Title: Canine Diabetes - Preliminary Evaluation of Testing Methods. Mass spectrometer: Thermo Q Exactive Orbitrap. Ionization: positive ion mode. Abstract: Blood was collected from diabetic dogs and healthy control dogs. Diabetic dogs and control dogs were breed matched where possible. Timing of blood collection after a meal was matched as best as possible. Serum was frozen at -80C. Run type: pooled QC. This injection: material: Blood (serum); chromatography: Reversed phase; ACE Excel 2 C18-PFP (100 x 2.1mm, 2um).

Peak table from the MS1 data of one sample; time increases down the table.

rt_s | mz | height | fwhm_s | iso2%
635 | 102.1413 | 9.8e4 | 5 | -
635 | 422.3104 | 2.6e5 | 2 | -
635 | 90.5068 | 5.2e5 | 9 | -
635 | 387.2730 | 4.2e5 | 2 | -
635 | 405.2837 | 3.6e5 | 2 | -
635 | 242.6321 | 3.1e5 | 2 | -
635 | 222.1188 | 1.8e5 | 2 | -
636 | 82.5371 | 3.0e5 | 2 | -
636 | 73.5316 | 1.3e5 | 2 | -
636 | 95.0438 | 2.4e5 | 3 | -
637 | 90.5067 | 5.7e5 | 2 | -
637 | 82.5371 | 2.9e5 | 3 | -
637 | 83.5169 | 2.0e5 | 2 | -
637 | 209.1531 | 1.6e5 | 2 | -
638 | 90.5067 | 5.3e5 | 2 | -
638 | 82.0221 | 5.4e5 | 6 | -
638 | 73.5316 | 1.5e5 | 1 | -
638 | 89.0081 | 1.5e5 | 11 | -
639 | 155.1427 | 1.9e5 | 7 | -
639 | 73.5316 | 1.5e5 | 2 | -
639 | 601.1882 | 1.1e5 | 2 | -
639 | 92.5223 | 3.3e5 | 7 | -
639 | 83.5169 | 1.8e5 | 1 | -
640 | 95.0438 | 2.6e5 | 1 | -
640 | 79.0178 | 1.8e5 | 3 | -
640 | 82.0221 | 5.3e5 | 2 | -
640 | 237.0864 | 3.7e5 | 2 | -
640 | 214.1795 | 1.8e5 | 12 | -
641 | 91.5045 | 2.6e5 | 9 | -
641 | 73.5316 | 1.4e5 | 1 | -
641 | 79.0177 | 2.1e5 | 1 | -
642 | 210.1848 | 4.4e5 | 2 | -
642 | 82.5371 | 3.1e5 | 3 | -
642 | 79.0178 | 1.7e5 | 2 | -
642 | 250.1771 | 9.0e4 | 3 | -
642 | 102.1410 | 9.5e4 | 2 | -
642 | 236.1616 | 2.2e5 | 12 | -
642 | 101.9253 | 9.8e4 | 3 | -
643 | 82.0221 | 5.4e5 | 3 | -
643 | 95.0438 | 2.7e5 | 15 | -
643 | 109.0416 | 2.3e5 | 59 | -
643 | 89.0081 | 1.8e5 | 1 | -
643 | 232.1902 | 9.1e4 | 2 | -
643 | 102.0066 | 3.5e5 | 11 | -
643 | 82.5371 | 3.0e5 | 1 | -
643 | 558.4204 | 2.5e5 | 5 | 5
643 | 73.5316 | 1.5e5 | 2 | -
644 | 79.0178 | 1.8e5 | 1 | -
644 | 89.0081 | 1.7e5 | 1 | -
644 | 83.5168 | 2.1e5 | 1 | -
644 | 70.0125 | 6.7e5 | 3 | -
644 | 82.5371 | 2.9e5 | 3 | -
645 | 227.1635 | 1.3e5 | 3 | -
645 | 73.5316 | 1.5e5 | 2 | -
645 | 83.5168 | 2.0e5 | 1 | -
645 | 79.0178 | 1.7e5 | 2 | -
646 | 92.5223 | 3.2e5 | 3 | -
646 | 89.0081 | 1.6e5 | 2 | -
646 | 77.9985 | 1.1e5 | 35 | -
646 | 82.0221 | 4.8e5 | 2 | -
647 | 70.0125 | 6.6e5 | 6 | -
647 | 83.5168 | 2.0e5 | 2 | -
648 | 193.9732 | 2.0e5 | 140 | -
648 | 102.0069 | 2.9e5 | 9 | -
648 | 88.0757 | 2.6e5 | 11 | -
648 | 89.0081 | 2.0e5 | 2 | -
648 | 83.5168 | 1.9e5 | 1 | -
649 | 79.0178 | 2.1e5 | 4 | -
649 | 91.5045 | 2.6e5 | 7 | -
649 | 83.5168 | 2.0e5 | 1 | -
649 | 73.5316 | 1.5e5 | 4 | -
649 | 102.1411 | 1.2e5 | 2 | -
650 | 101.9253 | 1.2e5 | 2 | -
650 | 82.5371 | 2.9e5 | 3 | -
650 | 90.5068 | 6.7e5 | 13 | -
650 | 92.5223 | 3.2e5 | 14 | -
650 | 73.5316 | 1.3e5 | 1 | -
651 | 83.5168 | 1.7e5 | 3 | -
651 | 82.0221 | 4.7e5 | 4 | -
651 | 89.0081 | 1.8e5 | 4 | -
651 | 73.5316 | 1.2e5 | 1 | -
651 | 79.0178 | 1.6e5 | 2 | -
652 | 427.2655 | 1.5e5 | 3 | -
652 | 211.1688 | 1.2e5 | 3 | -
652 | 73.5316 | 9.7e4 | 1 | -
652 | 118.5659 | 9.6e4 | 2 | -
652 | 86.0964 | 6.5e5 | 3 | -
652 | 215.5780 | 6.5e5 | 2 | -
652 | 199.1072 | 5.4e5 | 2 | -
652 | 147.5695 | 5.4e5 | 2 | -
652 | 276.1174 | 4.0e5 | 2 | -
652 | 507.2646 | 3.2e5 | 2 | -
652 | 134.5405 | 2.8e5 | 3 | -
652 | 255.0645 | 2.7e5 | 2 | -
652 | 106.0411 | 2.7e5 | 3 | -
652 | 157.5546 | 2.2e5 | 3 | -
652 | 317.1486 | 2.0e5 | 2 | -
652 | 193.5832 | 1.9e5 | 2 | -
652 | 243.6091 | 1.9e5 | 2 | -
652 | 370.1263 | 1.5e5 | 2 | 30
652 | 139.0792 | 1.5e5 | 2 | -
652 | 171.5883 | 1.4e5 | 1 | -
652 | 261.0863 | 1.2e5 | 2 | -
652 | 156.0540 | 1.0e5 | 3 | -
652 | 271.6405 | 9.8e4 | 2 | -
653 | 136.0617 | 2.7e5 | 2 | -
653 | 296.0910 | 2.6e5 | 2 | -
653 | 155.0537 | 1.6e5 | 3 | -
653 | 115.0463 | 1.3e5 | 3 | -
653 | 501.2471 | 1.3e5 | 2 | -
653 | 127.5710 | 1.2e5 | 3 | -
653 | 98.0964 | 1.1e5 | 2 | -
653 | 127.0564 | 3.8e5 | 3 | -
653 | 311.1267 | 2.9e5 | 3 | -
653 | 357.1320 | 1.1e5 | 3 | -
653 | 352.1535 | 3.3e5 | 3 | -
653 | 149.0510 | 9.8e4 | 2 | -
653 | 82.0221 | 4.2e5 | 2 | -
653 | 467.0940 | 3.0e5 | 2 | -
653 | 83.5168 | 1.5e5 | 1 | -
653 | 202.2161 | 1.4e5 | 2 | -
654 | 73.5316 | 1.3e5 | 1 | -
654 | 82.5371 | 2.8e5 | 4 | -
654 | 88.0757 | 2.7e5 | 9 | -
654 | 83.5168 | 1.8e5 | 2 | -
655 | 261.1091 | 3.4e5 | 3 | -
655 | 82.5371 | 2.6e5 | 3 | -
655 | 70.0125 | 6.4e5 | 30 | -
655 | 82.0221 | 4.9e5 | 3 | -
656 | 79.0178 | 1.8e5 | 12 | -
656 | 90.5068 | 6.9e5 | 3 | -
656 | 89.0081 | 1.8e5 | 2 | -
656 | 91.5045 | 3.1e5 | 7 | -
657 | 313.2365 | 6.1e5 | 2 | -
657 | 99.0138 | 1.6e5 | 9 | -
657 | 213.6001 | 1.3e5 | 2 | -
657 | 185.1532 | 9.8e4 | 3 | -
657 | 205.6138 | 7.5e5 | 2 | -
657 | 348.2735 | 2.6e5 | 2 | -
657 | 235.1134 | 1.5e5 | 3 | -
657 | 73.5316 | 1.4e5 | 3 | -
657 | 139.1115 | 1.3e5 | 5 | -
657 | 163.1113 | 1.0e5 | 3 | -
657 | 99.0137 | 1.3e5 | 1 | -
658 | 83.5168 | 1.6e5 | 3 | -
658 | 371.2397 | 1.1e5 | 5 | -
658 | 102.0071 | 2.9e5 | 4 | -
658 | 82.5371 | 2.7e5 | 2 | -
658 | 366.2841 | 1.8e5 | 5 | -
659 | 82.0220 | 5.2e5 | 2 | -
660 | 82.0221 | 5.2e5 | 2 | -
660 | 73.5316 | 1.5e5 | 2 | -
660 | 89.0081 | 2.1e5 | 3 | -
660 | 83.5168 | 1.8e5 | 3 | -
660 | 387.2731 | 1.3e5 | 4 | -
660 | 327.1404 | 1.1e5 | 2 | -
660 | 102.1413 | 9.6e4 | 4 | -
661 | 89.0081 | 1.8e5 | 1 | -
662 | 95.0438 | 2.6e5 | 3 | -
662 | 155.1427 | 8.9e4 | 13 | -
662 | 83.5168 | 1.7e5 | 2 | -
662 | 261.1091 | 6.7e5 | 3 | -
662 | 239.1271 | 1.8e5 | 3 | -
663 | 222.1190 | 3.0e5 | 4 | -
663 | 88.0757 | 2.8e5 | 35 | -
663 | 163.0387 | 1.7e5 | 2 | -
663 | 83.5168 | 1.6e5 | 1 | -
663 | 195.0647 | 1.1e5 | 2 | -
663 | 89.0081 | 2.0e5 | 3 | -
664 | 348.2735 | 3.5e5 | 2 | -
664 | 92.5223 | 2.6e5 | 1 | -
664 | 284.9605 | 1.6e5 | 2 | -
664 | 235.1134 | 1.5e5 | 3 | -
664 | 197.6252 | 1.0e5 | 2 | -
664 | 101.9252 | 9.3e4 | 1 | -
664 | 91.5045 | 3.3e5 | 8 | -
664 | 213.6001 | 1.7e5 | 2 | -
664 | 327.1406 | 1.3e5 | 3 | -
664 | 192.1379 | 6.5e5 | 2 | -
664 | 295.2259 | 6.0e5 | 2 | -
664 | 185.1165 | 1.7e5 | 3 | -
664 | 73.5316 | 1.5e5 | 2 | -
664 | 286.9572 | 1.3e5 | 2 | -
665 | 79.0178 | 1.8e5 | 4 | -
665 | 405.2837 | 6.0e5 | 4 | 6
665 | 92.5223 | 2.5e5 | 1 | -
665 | 195.1739 | 2.4e5 | 2 | -
665 | 387.2729 | 1.4e5 | 4 | -
665 | 177.1635 | 1.3e5 | 2 | -
665 | 199.1689 | 1.3e5 | 3 | -
665 | 616.4623 | 2.1e5 | 4 | -
665 | 82.0192 | 1.1e5 | 4 | -
666 | 95.0438 | 2.5e5 | 4 | -
666 | 83.5168 | 1.8e5 | 3 | -
666 | 73.5316 | 1.4e5 | 3 | -
667 | 89.0081 | 2.2e5 | 4 | -
668 | 163.1114 | 2.6e5 | 3 | -
668 | 99.0138 | 1.6e5 | 12 | -
668 | 102.0639 | 1.5e5 | 1 | -
668 | 92.5223 | 2.8e5 | 4 | -
668 | 82.0221 | 4.6e5 | 2 | -
668 | 253.0813 | 1.9e5 | 2 | -
668 | 172.1692 | 1.1e5 | 2 | -
669 | 181.0403 | 2.5e5 | 3 | -
669 | 143.1064 | 1.3e5 | 4 | -
669 | 82.0221 | 4.7e5 | 1 | -
669 | 82.5371 | 2.6e5 | 3 | -
669 | 223.0631 | 1.1e5 | 3 | -
669 | 73.5316 | 1.6e5 | 3 | -
670 | 91.5044 | 3.7e5 | 8 | -
670 | 89.0081 | 2.2e5 | 3 | -
670 | 97.0760 | 2.4e5 | 70 | -
670 | 95.0438 | 2.3e5 | 3 | -
670 | 157.1221 | 2.1e5 | 7 | -
670 | 102.0061 | 2.7e5 | 6 | -
671 | 178.0343 | 2.3e5 | 2 | -
671 | 149.5207 | 1.9e5 | 2 | -
671 | 83.5168 | 2.2e5 | 6 | -
672 | 155.1063 | 1.9e5 | 4 | -
672 | 73.5316 | 1.4e5 | 1 | -
672 | 82.0221 | 4.2e5 | 2 | -
672 | 92.5223 | 2.6e5 | 7 | -
673 | 82.5371 | 2.7e5 | 3 | -
673 | 183.1375 | 1.3e5 | 6 | -
673 | 79.0178 | 2.0e5 | 5 | -
673 | 73.5316 | 1.4e5 | 2 | -
673 | 82.0221 | 5.2e5 | 2 | -
673 | 99.0138 | 1.5e5 | 9 | -
674 | 83.5168 | 2.0e5 | 4 | -
674 | 73.5316 | 1.1e5 | 2 | -
675 | 197.1531 | 1.7e5 | 4 | -
676 | 215.1637 | 3.6e5 | 3 | -
676 | 102.0066 | 2.4e5 | 2 | -
676 | 95.0438 | 2.2e5 | 1 | -
676 | 89.0081 | 2.0e5 | 1 | -
676 | 79.0178 | 1.8e5 | 12 | -
676 | 168.0854 | 1.4e5 | 3 | -
676 | 268.1876 | 4.4e5 | 18 | -
676 | 131.5523 | 9.3e4 | 28 | -
676 | 82.0221 | 4.5e5 | 3 | -
676 | 92.5223 | 2.5e5 | 2 | -
677 | 73.5316 | 1.2e5 | 1 | -
677 | 111.0551 | 9.7e4 | 56 | -
677 | 149.5207 | 1.8e5 | 2 | -
677 | 175.1031 | 1.1e5 | 7 | -
678 | 211.1687 | 2.4e5 | 17 | -
678 | 178.0342 | 2.1e5 | 2 | -
678 | 259.2373 | 1.6e5 | 16 | -
678 | 82.0220 | 4.3e5 | 1 | -
678 | 95.0438 | 2.5e5 | 3 | -
679 | 174.6012 | 3.8e5 | 14 | -
679 | 92.5223 | 2.5e5 | 7 | -
679 | 83.5168 | 1.7e5 | 7 | -
679 | 73.5316 | 1.2e5 | 1 | -
679 | 91.5044 | 4.4e5 | 6 | -
680 | 89.0081 | 2.2e5 | 1 | -
680 | 230.2014 | 1.3e5 | 14 | -
680 | 133.0329 | 9.6e4 | 22 | -
680 | 193.1584 | 1.6e5 | 17 | -
681 | 97.0760 | 2.6e5 | 26 | -
681 | 102.0066 | 2.5e5 | 2 | -
681 | 266.1509 | 2.5e5 | 16 | -
681 | 73.5316 | 1.2e5 | 2 | -
681 | 130.5216 | 1.2e5 | 29 | -
681 | 82.5371 | 2.7e5 | 7 | -
682 | 82.0221 | 4.3e5 | 3 | -
682 | 225.1954 | 2.3e5 | 3 | -
682 | 104.1066 | 9.1e4 | 13 | -
682 | 102.0064 | 2.5e5 | 3 | -
683 | 331.2470 | 2.6e5 | 3 | -
683 | 89.0081 | 2.4e5 | 3 | -
683 | 163.0929 | 1.2e5 | 2 | -
683 | 95.0438 | 2.4e5 | 12 | -
683 | 73.5316 | 1.2e5 | 4 | -
684 | 82.0221 | 4.9e5 | 2 | -
684 | 91.5044 | 4.5e5 | 1 | -
684 | 99.0137 | 1.5e5 | 2 | -
684 | 185.1532 | 1.1e5 | 5 | -
684 | 70.0125 | 5.5e5 | 4 | -
685 | 113.5182 | 1.1e5 | 21 | -
685 | 102.0636 | 1.0e5 | 2 | -
686 | 273.2529 | 2.6e5 | 14 | -
686 | 376.2009 | 2.5e5 | 2 | -
686 | 92.5222 | 2.5e5 | 1 | -
686 | 171.1377 | 1.8e5 | 8 | -
686 | 674.5038 | 1.3e5 | 5 | -
686 | 353.2289 | 1.2e5 | 1 | -
686 | 339.1766 | 1.2e5 | 1 | -
686 | 150.5248 | 2.0e5 | 3 | -
686 | 154.5386 | 1.9e5 | 3 | -
686 | 172.5197 | 1.0e5 | 3 | -
687 | 350.2065 | 4.4e5 | 3 | -
687 | 301.0744 | 4.4e5 | 2 | -
687 | 173.0360 | 4.2e5 | 3 | -
687 | 384.1219 | 2.9e5 | 3 | -
687 | 113.0354 | 2.5e5 | 4 | -
687 | 191.5514 | 2.2e5 | 3 | -
687 | 349.1129 | 1.7e5 | 3 | -
687 | 141.9831 | 1.6e5 | 4 | -
687 | 261.1588 | 1.6e5 | 2 | -
687 | 205.5598 | 1.5e5 | 2 | -
687 | 120.0443 | 1.1e5 | 2 | -
687 | 322.1752 | 9.1e4 | 2 | -
687 | 328.0596 | 7.3e5 | 3 | -
687 | 246.0652 | 6.5e5 | 2 | -
687 | 476.1937 | 6.2e5 | 1 | -
687 | 132.0805 | 6.0e5 | 2 | -
687 | 187.0862 | 5.3e5 | 2 | -
687 | 304.1408 | 4.5e5 | 2 | -
687 | 183.5654 | 4.5e5 | 3 | -
687 | 609.2913 | 4.4e5 | 2 | 12
687 | 139.9877 | 4.3e5 | 4 | -
687 | 151.5441 | 4.2e5 | 3 | -
687 | 653.2546 | 3.6e5 | 2 | -
687 | 142.5388 | 3.6e5 | 3 | -
687 | 203.0814 | 3.2e5 | 2 | -
687 | 647.2383 | 2.8e5 | 2 | -
687 | 402.0946 | 2.7e5 | 3 | 52
687 | 369.0865 | 2.6e5 | 3 | -
687 | 343.1054 | 2.6e5 | 2 | -
687 | 144.0807 | 2.4e5 | 2 | -
687 | 175.5764 | 2.4e5 | 2 | -
687 | 192.5516 | 2.2e5 | 3 | -
687 | 389.1014 | 2.2e5 | 3 | -
687 | 194.0334 | 2.1e5 | 3 | -
687 | 288.5730 | 2.0e5 | 2 | -
687 | 84.0575 | 1.9e5 | 2 | -
687 | 173.5201 | 1.6e5 | 2 | -
687 | 74.0235 | 1.5e5 | 2 | -
687 | 193.5492 | 1.5e5 | 1 | -
687 | 271.0683 | 1.1e5 | 2 | -
687 | 221.0917 | 9.3e4 | 2 | -
687 | 163.5439 | 9.2e4 | 2 | -
687 | 181.0140 | 9.1e4 | 3 | -
687 | 146.0598 | 7.3e5 | 2 | -
687 | 296.0911 | 4.3e5 | 2 | -
687 | 631.2726 | 4.1e5 | 2 | -
687 | 117.0566 | 3.7e5 | 2 | -
687 | 324.1221 | 3.2e5 | 2 | -
687 | 118.0649 | 3.2e5 | 2 | -
687 | 170.5398 | 2.6e5 | 3 | -
687 | 628.2636 | 1.8e5 | 1 | -
687 | 448.1627 | 1.8e5 | 2 | -
687 | 400.0944 | 1.7e5 | 3 | -
687 | 170.0597 | 1.6e5 | 2 | -
687 | 951.3804 | 1.6e5 | 2 | -
687 | 626.3177 | 1.5e5 | 2 | -
687 | 143.0724 | 1.4e5 | 2 | -
687 | 261.0863 | 1.2e5 | 3 | -
687 | 177.0583 | 1.2e5 | 3 | -
687 | 155.0632 | 1.0e5 | 3 | -
687 | 336.1911 | 4.4e5 | 3 | -
687 | 120.0253 | 1.6e5 | 3 | -
687 | 351.2102 | 1.1e5 | 3 | -
687 | 665.2094 | 9.8e4 | 2 | -
687 | 115.0537 | 9.7e4 | 2 | -
687 | 165.0355 | 5.1e5 | 3 | -
687 | 151.5250 | 3.0e5 | 3 | -
687 | 476.6951 | 2.4e5 | 2 | -
687 | 164.0683 | 2.0e5 | 3 | -
687 | 224.0703 | 1.4e5 | 2 | -
687 | 144.0199 | 1.3e5 | 3 | -
687 | 98.0964 | 1.1e5 | 2 | -
687 | 248.0785 | 1.1e5 | 2 | -
687 | 213.0779 | 1.0e5 | 3 | -
688 | 111.5407 | 7.0e5 | 5 | -
688 | 147.0677 | 4.2e5 | 2 | -
688 | 152.5229 | 1.6e5 | 3 | -
688 | 187.0433 | 1.5e5 | 2 | -
688 | 84.0576 | 1.4e5 | 2 | -
688 | 70.0124 | 4.0e5 | 1 | -
688 | 79.0178 | 1.7e5 | 2 | -
688 | 429.2814 | 1.1e5 | 3 | -
689 | 424.3261 | 3.1e5 | 5 | -
689 | 407.2988 | 9.7e4 | 4 | -
689 | 268.1878 | 9.4e4 | 1 | -
689 | 79.0178 | 1.3e5 | 4 | -
689 | 83.5168 | 1.5e5 | 2 | -
690 | 91.5044 | 4.6e5 | 3 | -
690 | 89.0081 | 2.4e5 | 2 | -
690 | 245.1740 | 9.9e4 | 2 | -
690 | 70.0125 | 5.1e5 | 8 | -
691 | 82.0221 | 4.8e5 | 4 | -
691 | 92.5223 | 2.4e5 | 15 | -
691 | 73.5316 | 1.1e5 | 2 | -
691 | 343.2954 | 1.0e5 | 2 | -
691 | 91.5044 | 4.8e5 | 1 | -
691 | 82.0192 | 9.9e4 | 4 | -
691 | 89.0081 | 2.5e5 | 2 | -
691 | 99.0138 | 1.5e5 | 13 | -
692 | 151.0751 | 2.9e5 | 4 | -
692 | 104.5319 | 1.2e5 | 42 | -
692 | 91.0243 | 1.3e5 | 39 | -
692 | 91.5044 | 4.5e5 | 1 | -
692 | 82.0221 | 3.9e5 | 2 | -
692 | 83.5168 | 1.6e5 | 5 | -
693 | 102.0061 | 2.4e5 | 10 | -
693 | 197.1531 | 1.2e5 | 3 | -
693 | 73.5316 | 1.2e5 | 2 | -
693 | 169.1583 | 3.2e5 | 4 | -
